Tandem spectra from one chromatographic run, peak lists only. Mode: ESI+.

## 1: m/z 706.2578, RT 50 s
medium (5-20%): 374.150 / 396.111 / 400.162 / 401.171 / 405.110 / 453.140 / 454.136 / 471.162 / 473.153 / 489.168 / 575.180 / 631.214 / 640.216 / 641.225 / 644.219 / 644.723 / 653.725 / 657.230 / 662.730 / 663.229 / 666.233 / 666.730 / 676.235 / 685.247 / 688.254 / 697.756 / 698.257 | strong (20-50%): 472.148 / 653.226 / 662.233 / 675.239 / 675.742 / 684.246 / 684.746 / 697.251 | very strong (>50%): 706.256

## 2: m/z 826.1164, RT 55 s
weak (<5%): 146.060 / 189.075 / 203.053 / 624.031 / 644.012 | medium (5-20%): 205.097 / 623.030 | strong (20-50%): 188.072 | very strong (>50%): 622.029

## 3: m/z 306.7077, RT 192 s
medium (5-20%): 70.069 / 84.083 / 86.099 / 141.105 / 169.095 / 187.128 / 197.167 / 210.156 / 256.171 / 267.180 | strong (20-50%): 116.072 / 186.123 / 285.192 | very strong (>50%): 129.102

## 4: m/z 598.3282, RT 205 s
weak (<5%): 241.133 / 283.176 / 310.191 / 337.693 / 435.238 | medium (5-20%): 117.074 / 142.106 / 170.103 / 195.111 / 222.123 / 267.150 / 309.190 / 338.189 / 372.704 / 380.233 / 409.232 / 421.229 / 434.241 / 456.750 / 477.286 / 478.287 / 506.278 / 548.325 / 577.321 | strong (20-50%): 70.066 / 116.072 / 187.109 / 240.133 / 266.149 / 408.227 / 505.275 / 576.313 | very strong (>50%): 141.102 / 169.097 / 284.160 / 337.187

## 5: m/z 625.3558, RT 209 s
weak (<5%): 286.176 / 393.972 / 413.978 / 455.990 / 475.994 / 541.009 / 558.018 / 625.353 | medium (5-20%): 477.990 / 540.005 | strong (20-50%): 623.032 | very strong (>50%): 622.029

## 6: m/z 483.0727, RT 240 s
medium (5-20%): 219.002 / 246.991 / 292.016 / 292.052 / 303.026 / 304.040 / 308.009 / 309.013 / 322.053 / 323.956 / 326.956 / 330.040 / 333.037 / 343.960 / 345.059 / 346.058 / 349.047 / 350.042 / 363.025 / 364.992 / 365.069 / 381.995 / 384.015 / 426.013 / 427.013 / 450.039 / 465.061 / 466.069 | strong (20-50%): 291.007 / 332.033 / 383.011 | very strong (>50%): 325.951 / 347.056 / 348.060 / 483.072

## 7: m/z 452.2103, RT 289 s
weak (<5%): 179.016 / 193.033 / 223.077 / 244.142 / 287.206 / 289.148 / 406.206 | medium (5-20%): 120.013 / 122.028 / 165.089 / 173.057 / 191.108 / 197.095 / 203.107 / 205.030 / 205.122 / 216.112 / 217.119 / 225.126 / 229.123 / 235.075 / 247.078 / 249.111 / 268.176 / 271.147 / 275.109 / 276.110 / 313.179 / 318.159 / 331.192 | strong (20-50%): 215.107 / 243.136 / 267.173 / 286.190 / 317.156 | very strong (>50%): 285.185

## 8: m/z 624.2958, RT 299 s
weak (<5%): 393.968 / 455.988 / 475.991 / 477.989 / 558.016 | medium (5-20%): 540.006 | very strong (>50%): 622.028

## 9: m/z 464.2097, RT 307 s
weak (<5%): 191.108 / 267.173 / 331.192 / 332.196 | medium (5-20%): 88.022 / 215.106 / 245.158 / 285.185 / 287.201 | strong (20-50%): 283.169 | very strong (>50%): 134.027

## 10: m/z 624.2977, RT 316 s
weak (<5%): 393.970 / 475.993 / 477.990 / 558.015 | medium (5-20%): 540.006 | very strong (>50%): 622.029

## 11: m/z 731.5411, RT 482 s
medium (5-20%): 339.290 / 378.268 / 663.476 | strong (20-50%): 377.267 | very strong (>50%): 184.073

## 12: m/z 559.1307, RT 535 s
weak (<5%): 559.407 | very strong (>50%): 559.132

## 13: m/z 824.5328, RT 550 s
weak (<5%): 279.265 / 821.619 | medium (5-20%): 146.981 / 185.077 / 708.515 / 767.577 / 822.652 | strong (20-50%): 707.500 / 766.574 | very strong (>50%): 184.074

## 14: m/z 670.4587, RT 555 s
very strong (>50%): 670.457 / 670.958

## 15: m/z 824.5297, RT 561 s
weak (<5%): 185.079 / 226.949 / 279.270 | medium (5-20%): 146.981 / 707.499 / 708.501 / 767.575 / 822.631 | strong (20-50%): 766.576 | very strong (>50%): 184.074

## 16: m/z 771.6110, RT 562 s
weak (<5%): 124.998 / 627.535 / 708.504 / 710.505 / 769.582 / 771.611 | medium (5-20%): 146.982 / 185.077 / 709.506 / 768.578 | very strong (>50%): 184.073

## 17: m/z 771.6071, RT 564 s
weak (<5%): 86.098 / 185.076 / 186.082 / 563.545 / 627.545 / 710.511 / 767.574 / 769.588 | medium (5-20%): 125.000 / 146.980 / 708.504 / 709.512 / 768.580 | very strong (>50%): 184.073

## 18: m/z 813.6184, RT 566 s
weak (<5%): 146.984 / 604.543 / 605.551 / 606.550 / 626.518 / 631.577 / 750.517 / 757.518 / 809.580 / 811.603 | medium (5-20%): 125.001 / 185.076 / 207.999 / 627.528 / 751.516 / 759.525 / 810.585 / 813.617 | very strong (>50%): 184.073

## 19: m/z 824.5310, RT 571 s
weak (<5%): 185.080 / 640.599 | medium (5-20%): 146.981 / 708.499 / 767.580 / 822.630 | strong (20-50%): 707.503 / 766.574 | very strong (>50%): 184.073

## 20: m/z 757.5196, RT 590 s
weak (<5%): 124.999 / 185.076 / 216.922 / 226.950 | medium (5-20%): 337.279 | strong (20-50%): 757.519 | very strong (>50%): 184.073

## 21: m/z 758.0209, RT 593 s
weak (<5%): 124.999 / 146.982 / 184.891 / 185.076 | medium (5-20%): 758.017 | very strong (>50%): 184.073

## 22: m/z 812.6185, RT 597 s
weak (<5%): 603.534 / 604.542 / 605.547 / 625.511 / 626.519 / 627.528 / 750.515 / 810.596 | medium (5-20%): 146.981 / 185.076 / 207.997 / 809.582 / 812.616 | very strong (>50%): 184.073

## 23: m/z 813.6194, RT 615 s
weak (<5%): 125.000 / 146.981 / 185.075 / 226.952 / 810.582 / 811.606 | medium (5-20%): 207.997 / 813.623 | very strong (>50%): 184.073

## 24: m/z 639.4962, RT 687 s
weak (<5%): 200.957 / 283.261 | very strong (>50%): 639.496

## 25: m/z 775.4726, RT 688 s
weak (<5%): 184.075 / 642.506 / 773.518 | medium (5-20%): 641.504 | strong (20-50%): 640.501 | very strong (>50%): 639.497

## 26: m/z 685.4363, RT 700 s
weak (<5%): 226.947 | very strong (>50%): 685.436

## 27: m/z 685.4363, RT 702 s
very strong (>50%): 685.436

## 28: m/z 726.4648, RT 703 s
medium (5-20%): 687.444 | strong (20-50%): 686.440 | very strong (>50%): 685.436

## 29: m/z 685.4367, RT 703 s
very strong (>50%): 685.437

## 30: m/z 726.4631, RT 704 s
medium (5-20%): 687.443 | strong (20-50%): 686.440 | very strong (>50%): 685.437

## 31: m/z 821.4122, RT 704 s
weak (<5%): 686.364 | medium (5-20%): 226.954 / 687.446 | very strong (>50%): 685.436 / 686.437

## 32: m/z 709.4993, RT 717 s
weak (<5%): 706.135 | medium (5-20%): 643.519 | strong (20-50%): 642.515 | very strong (>50%): 641.512

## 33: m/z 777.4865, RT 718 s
weak (<5%): 90.976 | medium (5-20%): 643.515 | strong (20-50%): 642.518 | very strong (>50%): 641.513

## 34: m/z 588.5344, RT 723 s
strong (20-50%): 587.546 | very strong (>50%): 588.535

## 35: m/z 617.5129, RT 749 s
medium (5-20%): 455.987 / 558.016 | strong (20-50%): 540.007 / 615.582 | very strong (>50%): 617.512

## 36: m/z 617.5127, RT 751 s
medium (5-20%): 415.971 / 477.994 / 540.005 / 558.007 | strong (20-50%): 615.579 | very strong (>50%): 617.514

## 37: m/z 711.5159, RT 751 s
weak (<5%): 643.628 | medium (5-20%): 645.536 | very strong (>50%): 643.530 / 644.532

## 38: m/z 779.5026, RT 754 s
weak (<5%): 158.965 | medium (5-20%): 645.535 | strong (20-50%): 644.531 | very strong (>50%): 643.529

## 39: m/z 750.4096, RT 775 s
weak (<5%): 158.965 / 226.951 / 368.953 / 693.357 / 713.389 | medium (5-20%): 712.379 | strong (20-50%): 710.385 / 711.385 | very strong (>50%): 709.380

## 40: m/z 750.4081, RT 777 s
weak (<5%): 713.392 | medium (5-20%): 712.383 | strong (20-50%): 711.379 | very strong (>50%): 709.381 / 710.385

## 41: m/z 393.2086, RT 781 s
weak (<5%): 226.949 | medium (5-20%): 90.978 / 158.961 / 391.189 | very strong (>50%): 393.211

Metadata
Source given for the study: food metagenome
Acquired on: maXis
Extract: ethanol-water (19:1)
Method: C18 RP-UHPLC, positive ESI, maXis Impact
Material: ground meat
Strain: Empire brand, raised without antibiotics
Title: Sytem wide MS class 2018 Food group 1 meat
